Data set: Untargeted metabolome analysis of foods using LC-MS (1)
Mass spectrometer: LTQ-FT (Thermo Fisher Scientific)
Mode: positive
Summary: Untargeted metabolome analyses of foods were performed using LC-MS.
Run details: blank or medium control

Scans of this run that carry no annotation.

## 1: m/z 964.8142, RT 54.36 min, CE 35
Mass height
528.5101 142
734.0330 637
795.9276 220
948.0142 999

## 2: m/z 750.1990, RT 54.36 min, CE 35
Mass height
207.9909 999
362.7368 510

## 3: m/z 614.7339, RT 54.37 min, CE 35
Mass height
243.0406 999
296.2234 136
322.8840 193
517.0380 540
521.7175 355
551.0036 656
570.8952 906
579.3388 927
597.1234 173
600.0558 736

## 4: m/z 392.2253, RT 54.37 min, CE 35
Mass height
149.0831 722
149.9574 497
166.9468 645
261.7783 387
279.2821 918
280.0497 600
291.1653 398
361.0854 346
368.9115 411
373.8382 999

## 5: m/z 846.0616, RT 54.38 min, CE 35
Mass height
229.8438 313
438.1390 107
673.2021 93
699.4348 364
771.8104 512
810.3647 80
813.8069 599
826.4445 999
828.0143 60
833.0436 438

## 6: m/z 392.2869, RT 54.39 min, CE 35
Mass height
149.0631 870
150.0908 981
166.7981 579
278.9827 712
279.7743 999
343.3579 867
357.3326 720
373.9506 724
375.2970 585
383.8632 618

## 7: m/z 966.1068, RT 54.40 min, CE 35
Mass height
477.4462 999
577.4479 197
641.5449 321
734.1343 669
798.4302 209
893.1588 882
948.5845 199

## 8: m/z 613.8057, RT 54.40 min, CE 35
Mass height
310.1361 590
357.1671 296
372.2296 362
420.9792 141
455.7020 515
522.8371 170
551.3339 329
567.2814 304
595.2948 999

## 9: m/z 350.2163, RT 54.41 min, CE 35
Mass height
201.8382 210
259.9225 419
277.8354 999
284.2349 455
290.1832 196
301.0817 269
314.1782 632
314.8751 778
319.1332 355
333.2339 677

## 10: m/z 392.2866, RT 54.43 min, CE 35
Mass height
149.0545 378
150.0591 578
151.0757 294
166.9373 378
278.8678 432
280.1075 504
324.9315 207
329.2664 203
343.1909 371
374.6720 999

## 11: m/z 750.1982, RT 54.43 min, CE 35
Mass height
490.9633 246
552.6363 317
592.3073 142
708.6503 999
716.2149 230
718.6262 445
726.9092 717
731.9865 297

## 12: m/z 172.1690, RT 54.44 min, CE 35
Mass height
59.9098 37
89.0929 48
90.0682 37
130.9640 999
150.8889 84
153.9024 393
154.8896 159
159.9488 219
163.0162 37

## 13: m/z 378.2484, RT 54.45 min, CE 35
Mass height
131.0917 270
172.0497 269
231.0002 499
289.0194 999
314.8134 701
336.7328 521
342.2307 432
360.6815 943
361.4156 734
368.8738 300

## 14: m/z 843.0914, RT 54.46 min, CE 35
Mass height
484.8139 435
509.1259 437
583.3240 549
693.4803 82
787.9005 999
805.2971 420

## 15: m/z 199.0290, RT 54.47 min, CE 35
Mass height
92.9742 228
95.0140 381
113.9863 107
120.9358 423
138.0769 189
139.0547 352
157.9361 655
161.0092 125
163.2022 285
181.0316 999

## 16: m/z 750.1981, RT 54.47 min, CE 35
Mass height
474.7419 381
492.2717 999
722.8244 276

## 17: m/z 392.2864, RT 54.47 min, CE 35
Mass height
148.8710 772
149.9918 368
161.0128 296
166.9641 698
261.0372 384
261.8750 375
279.7429 627
356.8780 284
373.9661 999
383.0400 306

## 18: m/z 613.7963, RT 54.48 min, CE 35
Mass height
376.1837 839
510.2496 367
512.4730 364
553.3763 999
570.0873 321
571.0222 277
578.3358 297
592.0331 497
595.3831 478
599.2781 324

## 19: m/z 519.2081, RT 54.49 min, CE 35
Mass height
212.2340 267
271.2655 355
281.2883 219
432.7477 159
442.1549 117
451.5355 223
453.3037 107
483.3973 363
501.0203 999
503.0067 245

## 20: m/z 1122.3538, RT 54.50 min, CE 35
Mass height
779.4083 495
791.3728 101
879.2786 344
890.0731 888
990.0308 999
990.9475 345
1009.3982 197
1022.8428 47
1090.9785 98
1094.5455 110

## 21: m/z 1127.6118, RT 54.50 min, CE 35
Mass height
1043.1995 568
1108.5000 999

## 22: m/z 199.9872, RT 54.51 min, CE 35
Mass height
82.9255 21
95.9047 20
98.0612 27
158.8064 999
172.1326 38
178.9930 40
182.0901 42
182.7759 49

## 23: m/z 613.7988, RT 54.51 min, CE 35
Mass height
435.4203 196
439.6544 171
485.4454 165
539.5446 301
570.0193 178
572.2437 230
592.4177 335
595.0136 999
595.7953 166
605.5690 256

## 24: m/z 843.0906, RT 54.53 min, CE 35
Mass height
416.1588 395
441.0432 914
664.0253 354
677.2377 293
696.2065 82
744.6843 139
755.1176 382
771.6810 560
824.7190 999

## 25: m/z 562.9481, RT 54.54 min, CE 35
Mass height
246.9755 204
472.2615 186
492.7123 185
517.1182 176
527.1642 707
535.3313 158
545.1063 999

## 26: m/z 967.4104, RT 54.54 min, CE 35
Mass height
345.6436 364
920.7266 999

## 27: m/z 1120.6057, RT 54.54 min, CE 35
Mass height
386.2047 202
585.1265 999
757.0816 101
989.9441 413

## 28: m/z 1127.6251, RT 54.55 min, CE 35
Mass height
718.4426 57
795.6537 97
988.2983 106
1042.1631 266
1090.8573 999

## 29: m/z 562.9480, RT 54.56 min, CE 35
Mass height
271.0497 161
340.1180 455
439.3060 529
470.0412 177
495.5436 250
518.2476 130
527.3343 360
531.4150 518
544.0906 999
553.9550 136

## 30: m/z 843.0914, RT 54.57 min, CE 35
Mass height
707.8298 999
819.5472 144

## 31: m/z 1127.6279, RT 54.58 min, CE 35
Mass height
377.9535 999
438.8450 496
1104.4854 882

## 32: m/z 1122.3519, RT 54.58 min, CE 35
Mass height
312.9626 63
443.1808 114
778.8000 312
878.3312 259
890.0790 626
891.0807 93
970.1541 86
973.4399 74
989.9988 739
991.1003 999

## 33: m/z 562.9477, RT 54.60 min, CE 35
Mass height
403.0969 405
427.3137 712
459.1761 343
502.3114 547
517.1553 999
521.8320 567
527.6177 601
539.9190 870
543.9928 501
545.3577 663

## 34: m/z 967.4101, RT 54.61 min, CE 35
Mass height
310.1597 88
866.9606 835
910.3465 999
946.3649 494
949.3188 450

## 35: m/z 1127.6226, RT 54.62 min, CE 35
Mass height
1082.3368 999

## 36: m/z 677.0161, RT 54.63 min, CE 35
Mass height
534.0439 326
608.5903 599
638.1522 541
639.2219 944
640.9431 292
645.4769 199
648.9786 462
654.3064 752
658.3030 208
659.1024 999

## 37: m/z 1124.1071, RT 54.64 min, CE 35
Mass height
454.9248 434
667.1554 470
937.4159 999

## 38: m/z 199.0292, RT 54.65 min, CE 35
Mass height
82.9193 302
94.9849 146
96.9521 428
107.0868 231
135.1243 191
158.0329 535
163.0318 241
181.0916 999
181.9606 132
190.0586 163

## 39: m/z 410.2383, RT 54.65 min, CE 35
Mass height
325.8403 999

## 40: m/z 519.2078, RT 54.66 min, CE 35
Mass height
326.2054 308
329.0195 724
412.1290 352
431.0687 220
435.2975 617
457.0604 258
473.2122 793
483.2159 999
496.5900 453
503.3338 516

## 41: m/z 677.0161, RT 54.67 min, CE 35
Mass height
640.3596 298
655.0080 999

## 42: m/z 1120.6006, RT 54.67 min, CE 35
Mass height
765.9138 160
813.6597 847
890.7491 999
936.4106 100
970.3148 455

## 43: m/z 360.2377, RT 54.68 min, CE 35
Mass height
109.0297 152
184.9584 245
234.0444 178
271.2798 271
276.0847 187
311.2296 276
314.2883 238
324.7104 999
338.3033 280
341.9013 197

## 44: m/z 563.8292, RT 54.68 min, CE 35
Mass height
191.0966 467
299.0973 221
411.2529 276
534.2388 999

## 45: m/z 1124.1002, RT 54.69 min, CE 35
Mass height
384.6575 999
520.3993 168
767.8688 329
859.2286 610
992.6486 140
1007.9739 428
1019.0701 65
1071.2598 141
1080.5295 292
1105.3973 330

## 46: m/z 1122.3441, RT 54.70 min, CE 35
Mass height
329.9047 93
665.9391 144
778.6171 129
779.3696 177
871.0695 430
877.9584 106
890.5165 208
970.0884 49
990.1322 999

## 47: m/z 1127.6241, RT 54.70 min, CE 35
Mass height
947.3323 999

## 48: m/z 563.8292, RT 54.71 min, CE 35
Mass height
305.0555 90
329.2910 187
405.9240 278
450.9267 151
518.4720 142
527.9199 223
530.7613 178
543.2401 226
545.2122 999
547.3721 123

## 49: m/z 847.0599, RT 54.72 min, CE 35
Mass height
814.1509 306
815.9534 484
828.5560 999

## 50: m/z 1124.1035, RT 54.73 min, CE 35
Mass height
660.0962 440
666.2245 999
668.0149 460
1011.1650 864

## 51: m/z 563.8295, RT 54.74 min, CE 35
Mass height
322.2073 265
325.1302 156
394.2673 318
467.5450 472
486.7711 182
496.2857 323
515.0994 549
545.4635 999
546.3596 199
547.6637 140

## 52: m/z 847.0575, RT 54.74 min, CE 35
Mass height
373.6895 999

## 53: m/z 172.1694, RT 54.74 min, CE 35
Mass height
102.9689 30
116.0353 127
130.9673 999
139.0196 34
151.8377 83
154.0142 578
154.9962 250
162.9131 52

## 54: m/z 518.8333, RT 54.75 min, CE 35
Mass height
169.0669 130
281.2610 353
353.0566 253
384.2416 157
436.1221 278
443.6970 117
475.1618 156
483.0865 454
500.7053 999
509.5730 900

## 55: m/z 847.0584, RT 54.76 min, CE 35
Mass height
488.8409 142
742.3795 352
762.5300 519
766.5439 399
769.2786 200
800.7667 282
802.7824 694
829.3333 153
839.4767 999

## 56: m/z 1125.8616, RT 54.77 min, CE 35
Mass height
296.9497 185
596.6658 652
994.6113 501
1088.8691 999

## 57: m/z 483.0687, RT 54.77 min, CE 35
Mass height
297.0669 422
355.2708 530
357.1646 381
383.1950 440
384.8581 326
425.7361 381
439.0275 999
440.8836 300
446.9705 376
465.3504 575

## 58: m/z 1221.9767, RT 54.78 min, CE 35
Mass height
878.0852 132
879.0675 87
890.3643 188
891.1559 90
978.0098 242
988.6023 87
990.0299 999
1090.0793 947
1091.2037 193
1221.9866 601

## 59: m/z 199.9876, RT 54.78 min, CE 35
Mass height
69.0932 24
84.1184 35
98.0649 29
124.8424 43
153.9540 29
158.9171 999
164.0323 88
177.1277 40
182.0221 69

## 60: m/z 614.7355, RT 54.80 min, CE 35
Mass height
510.5363 999

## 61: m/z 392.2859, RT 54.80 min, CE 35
Mass height
149.1097 999
150.1163 529
166.9331 568
167.9925 333
235.1697 254
279.1281 308
279.9045 753
356.9973 552
374.1763 607
375.0922 232

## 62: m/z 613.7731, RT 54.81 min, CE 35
Mass height
302.2863 84
355.9574 57
390.3624 259
481.2454 470
488.8286 76
499.2254 235
556.6903 999
595.0259 540
595.9266 111
611.1433 155

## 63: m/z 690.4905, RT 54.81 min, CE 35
Mass height
302.3195 999
619.1865 445
673.0076 62

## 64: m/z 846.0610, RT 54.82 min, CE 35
Mass height
252.3040 300
424.3077 950
469.2673 999
775.2050 657
779.5943 846
817.9626 613

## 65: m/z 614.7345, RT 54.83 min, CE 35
Mass height
403.2845 595
449.0887 999
535.0107 515
578.4830 634
592.3094 615
595.7971 543
597.1940 826
600.2248 628
605.0379 751
606.8990 839

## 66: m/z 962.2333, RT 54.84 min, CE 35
Mass height
267.4373 445
628.7889 999
917.3132 131

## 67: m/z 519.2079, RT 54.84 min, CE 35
Mass height
387.1846 232
411.6519 642
435.6517 140
459.2220 206
466.1228 227
473.1212 170
482.3361 432
501.2203 878
502.6511 999
514.8687 307

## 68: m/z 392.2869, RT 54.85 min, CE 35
Mass height
148.9290 999
149.9530 421
166.9997 392
279.1551 368
279.8937 392
329.1447 224
356.8492 313
360.8374 230
374.3161 257
375.0672 261

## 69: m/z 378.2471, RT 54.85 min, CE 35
Mass height
115.0556 112
216.9821 194
232.9867 124
265.0797 310
289.0891 197
311.0986 246
342.9942 350
354.7510 113
360.7482 999
361.4475 341

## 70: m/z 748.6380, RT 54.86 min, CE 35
Mass height
337.3865 445
400.8039 427
474.1135 320
590.2294 122
630.6327 744
688.9602 581
691.1948 256
692.1008 500
694.8977 999
730.7863 82

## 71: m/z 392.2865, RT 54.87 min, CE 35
Mass height
148.9587 899
165.2143 243
166.8975 434
169.2034 225
210.9492 279
279.0417 999
280.1214 991
357.0932 355
373.7995 455
374.7381 588

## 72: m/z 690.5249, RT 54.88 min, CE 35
Mass height
266.2959 255
367.9986 482
554.1533 584
616.1873 278
619.2950 999
681.8756 452

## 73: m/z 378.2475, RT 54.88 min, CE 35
Mass height
148.9641 245
209.0809 188
289.1104 254
329.0953 395
330.0342 236
336.8545 446
343.1250 545
347.0818 453
360.4433 929
361.1534 999

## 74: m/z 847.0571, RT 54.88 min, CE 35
Mass height
792.3538 999
814.3762 514

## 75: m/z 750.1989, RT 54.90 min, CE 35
Mass height
281.2916 267
392.2206 819
399.0508 999
403.2758 363
454.2278 206
471.1719 108
553.1121 135

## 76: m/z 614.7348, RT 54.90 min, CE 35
Mass height
298.1843 999
599.6132 119

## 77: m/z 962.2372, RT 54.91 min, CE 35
Mass height
923.8348 999

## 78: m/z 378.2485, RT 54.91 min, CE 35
Mass height
126.8971 148
163.9493 121
203.2055 133
283.1231 121
289.0567 325
334.3624 184
342.2246 114
343.0534 222
360.0434 559
361.0790 999

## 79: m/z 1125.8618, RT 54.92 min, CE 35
Mass height
862.8873 559
916.3806 70
1033.3887 154
1085.2589 999
1106.9380 661
1111.0540 958

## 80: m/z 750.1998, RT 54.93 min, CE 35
Mass height
539.1248 999
559.8712 265
598.6954 649
709.0993 812

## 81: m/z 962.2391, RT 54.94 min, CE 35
Mass height
425.3359 161
785.7433 362
918.3498 999

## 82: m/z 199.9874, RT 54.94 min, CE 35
Mass height
73.0569 30
99.8940 22
128.9548 47
130.1144 23
138.9993 32
158.8452 999
164.0486 77
182.0667 135

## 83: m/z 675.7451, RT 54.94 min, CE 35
Mass height
483.3155 184
622.5956 443
625.4548 171
629.3247 373
640.0328 534
640.9745 783
657.9675 999

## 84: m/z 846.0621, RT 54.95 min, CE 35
Mass height
733.8502 518
773.9932 144
791.0497 999
791.7228 734
812.6555 906

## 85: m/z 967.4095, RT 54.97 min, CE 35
Mass height
417.7643 328
561.1575 116
775.8993 221
879.2872 129
930.5967 141
935.4407 345
949.1619 781
952.7504 999

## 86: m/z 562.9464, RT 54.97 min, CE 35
Mass height
435.3100 285
458.0267 329
481.6729 156
501.8212 999
516.2134 301
520.3372 599
521.9535 319
544.0752 844
545.8100 419
553.2678 455

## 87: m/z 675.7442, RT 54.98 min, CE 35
Mass height
412.2810 353
498.1520 321
517.3688 397
576.2668 440
606.4277 440
630.2486 356
630.8710 532
648.6232 532
654.1420 999
654.7634 533

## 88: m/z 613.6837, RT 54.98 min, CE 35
Mass height
327.0781 219
402.2127 131
435.7612 171
498.8776 234
556.1633 420
578.4424 344
584.2166 299
595.0631 999
595.9466 148
604.0328 580

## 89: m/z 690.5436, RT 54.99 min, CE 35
Mass height
667.1522 999

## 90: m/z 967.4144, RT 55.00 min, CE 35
Mass height
261.8185 948
277.9934 617
449.2664 999
546.9577 401

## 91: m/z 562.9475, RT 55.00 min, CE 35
Mass height
297.3346 109
335.3044 532
468.3118 551
472.3435 999
499.0424 167
516.9851 683
520.6336 439
525.3759 605
545.2293 400
562.9437 87

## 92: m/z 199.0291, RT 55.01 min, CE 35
Mass height
82.9947 96
93.0323 162
95.1050 95
97.0912 239
121.1422 154
135.0485 139
157.0964 148
157.9316 642
162.9653 146
181.0182 999

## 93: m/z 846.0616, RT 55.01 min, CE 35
Mass height
701.6245 257
721.9923 297
782.8646 640
820.0388 117
827.8063 396
828.5720 943
829.3176 999

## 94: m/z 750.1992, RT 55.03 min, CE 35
Mass height
577.0926 399
662.8817 172
686.2417 302
687.7617 999
719.4065 440
739.7480 173

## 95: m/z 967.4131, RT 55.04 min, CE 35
Mass height
261.8052 311
310.8532 343
706.2955 528
765.0992 999
875.9608 741

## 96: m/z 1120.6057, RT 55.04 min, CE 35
Mass height
471.6671 683
990.1282 854
1046.6270 999

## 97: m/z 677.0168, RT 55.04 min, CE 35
Mass height
388.8007 164
466.0580 439
632.3336 93
639.2113 999

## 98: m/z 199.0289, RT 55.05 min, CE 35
Mass height
82.9244 260
86.9438 124
106.9459 255
114.0351 341
125.0563 191
138.9123 217
157.0498 189
157.9768 811
167.1582 157
181.1327 999

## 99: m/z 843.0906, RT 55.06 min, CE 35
Mass height
591.8687 413
619.3471 752
704.4947 556
806.2154 227
811.3174 999
812.4922 638
819.6246 524
824.1234 320
824.7347 466
833.7753 468

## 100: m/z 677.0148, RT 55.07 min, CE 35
Mass height
357.3264 999
434.0071 151
620.7901 257
640.8671 150
668.5795 523
